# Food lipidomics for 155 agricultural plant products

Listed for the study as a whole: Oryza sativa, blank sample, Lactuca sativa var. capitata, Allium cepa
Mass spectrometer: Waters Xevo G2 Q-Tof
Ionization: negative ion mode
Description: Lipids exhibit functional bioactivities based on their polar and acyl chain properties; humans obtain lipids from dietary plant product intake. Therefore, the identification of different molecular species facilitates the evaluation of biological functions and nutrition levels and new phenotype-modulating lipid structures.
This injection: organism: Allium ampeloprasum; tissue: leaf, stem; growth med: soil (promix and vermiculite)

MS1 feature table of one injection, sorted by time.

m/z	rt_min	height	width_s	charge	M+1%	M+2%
213.113	0.36	3.4e2	3	-	-	-
267.944	0.36	2.7e2	2	-	-	-
187.862	0.36	2.2e2	3	-	-	-
182.956	0.36	2.1e2	3	-	-	-
789.473	0.36	1.9e2	2	-	-	-
158.975	0.36	7.0e2	2	-	-	-
132.865	0.36	5.8e2	2	-	-	-
310.974	0.36	5.7e2	4	-	-	-
120.980	0.36	2.7e2	2	-	-	-
195.811	0.37	2.9e2	2	-	-	-
176.845	0.38	6.4e2	5	-	-	-
160.842	0.38	5.5e2	3	-	-	-
221.845	0.38	4.7e2	3	-	-	-
180.837	0.38	3.6e2	4	-	-	-
141.869	0.38	2.0e2	4	-	-	-
162.838	0.38	7.5e2	1	-	-	-
134.864	0.38	6.0e2	5	-	-	-
673.353	0.38	3.3e2	2	-	-	-
329.066	0.39	5.3e2	3	-	-	-
256.952	0.39	3.6e2	2	-	-	-
385.068	0.39	2.2e2	3	-	-	-
304.882	0.40	5.2e2	3	-	-	-
106.042	0.40	2.4e2	3	-	-	-
871.483	0.41	4.0e2	2	-	-	-
302.883	0.41	2.7e2	2	-	-	-
180.922	0.41	7.2e2	3	-	-	-
252.997	0.41	4.0e2	2	-	-	-
134.988	0.41	4.0e2	3	-	-	-
132.866	0.41	5.9e2	4	-	-	-
319.006	0.41	5.5e2	3	-	-	-
116.963	0.41	4.3e2	2	-	-	-
306.895	0.41	2.8e2	2	-	-	-
197.894	0.41	2.0e2	2	-	-	-
145.930	0.42	5.1e2	2	-	-	-
136.912	0.42	4.0e2	2	-	-	-
162.985	0.42	5.9e2	2	-	-	-
182.919	0.42	5.0e2	2	-	-	-
274.977	0.42	5.0e2	3	-	-	-
170.871	0.42	3.5e2	3	-	-	-
272.979	0.42	3.2e2	1	-	-	-
382.899	0.42	3.0e2	1	-	-	-
318.947	0.42	2.6e2	1	-	-	-
136.860	0.42	2.5e2	3	-	-	-
134.867	0.43	4.4e2	4	-	-	-
385.065	0.43	4.2e2	3	-	-	-
182.898	0.43	3.2e2	2	-	-	-
313.972	0.44	2.5e2	2	-	-	-
214.886	0.44	2.3e2	2	-	-	-
126.883	0.44	1.9e2	2	-	-	-
160.839	0.45	6.0e2	2	-	-	-
187.857	0.45	5.5e2	2	-	-	-
302.891	0.45	5.2e2	2	-	-	-
129.041	0.45	2.2e2	3	-	-	-
329.065	0.46	5.2e2	1	-	-	-
129.036	0.46	3.2e2	3	-	-	-
129.018	0.46	2.9e2	2	-	-	-
136.863	0.46	2.0e2	2	-	-	-
162.841	0.46	4.1e2	3	-	-	-
163.006	0.46	2.5e2	3	-	-	-
256.956	0.46	2.4e2	3	-	-	-
141.869	0.46	2.0e2	1	-	-	-
176.845	0.47	6.2e2	2	-	-	-
158.976	0.47	2.7e2	2	-	-	-
144.884	0.47	3.1e2	3	-	-	-
362.979	0.48	7.0e2	2	-	-	-
210.951	0.48	7.7e2	1	-	-	-
429.097	0.48	6.9e2	3	-	-	-
316.951	0.48	2.2e2	2	-	-	-
261.899	0.49	3.4e2	2	-	-	-
127.867	0.49	3.2e2	1	-	-	-
162.016	0.49	2.2e2	3	-	-	-
160.843	0.49	4.2e2	2	-	-	-
755.413	0.49	3.0e2	1	-	-	-
304.886	0.49	2.8e2	2	-	-	-
100.934	0.50	5.2e2	4	-	-	-
252.999	0.50	4.0e2	3	-	-	-
255.823	0.50	7.2e2	2	-	-	-
134.988	0.50	3.5e2	2	-	-	-
430.095	0.50	3.2e2	2	-	-	-
360.983	0.51	5.8e2	4	-	-	-
385.065	0.51	2.5e2	3	-	-	-
137.006	0.51	1.9e2	3	-	-	-
429.093	0.51	5.5e2	5	-	-	-
124.050	0.51	3.4e2	2	-	-	-
341.051	0.51	3.1e2	3	-	-	-
180.840	0.52	6.3e2	3	-	-	-
320.714	0.52	3.6e2	2	-	-	-
144.880	0.52	2.9e2	3	-	-	-
263.893	0.52	5.8e2	2	-	-	-
142.882	0.52	2.7e2	6	-	-	-
206.971	0.52	7.3e2	7	-	-	-
362.979	0.52	5.1e2	2	-	-	-
199.809	0.53	3.4e2	3	-	-	-
160.840	0.53	2.6e2	3	-	-	-
253.003	0.53	3.5e2	2	-	-	-
239.067	0.53	1.9e2	2	-	-	-
298.995	0.54	5.1e2	1	-	-	-
199.803	0.54	4.0e2	2	-	-	-
136.862	0.54	3.5e2	2	-	-	-
125.871	0.54	3.2e2	8	-	-	-
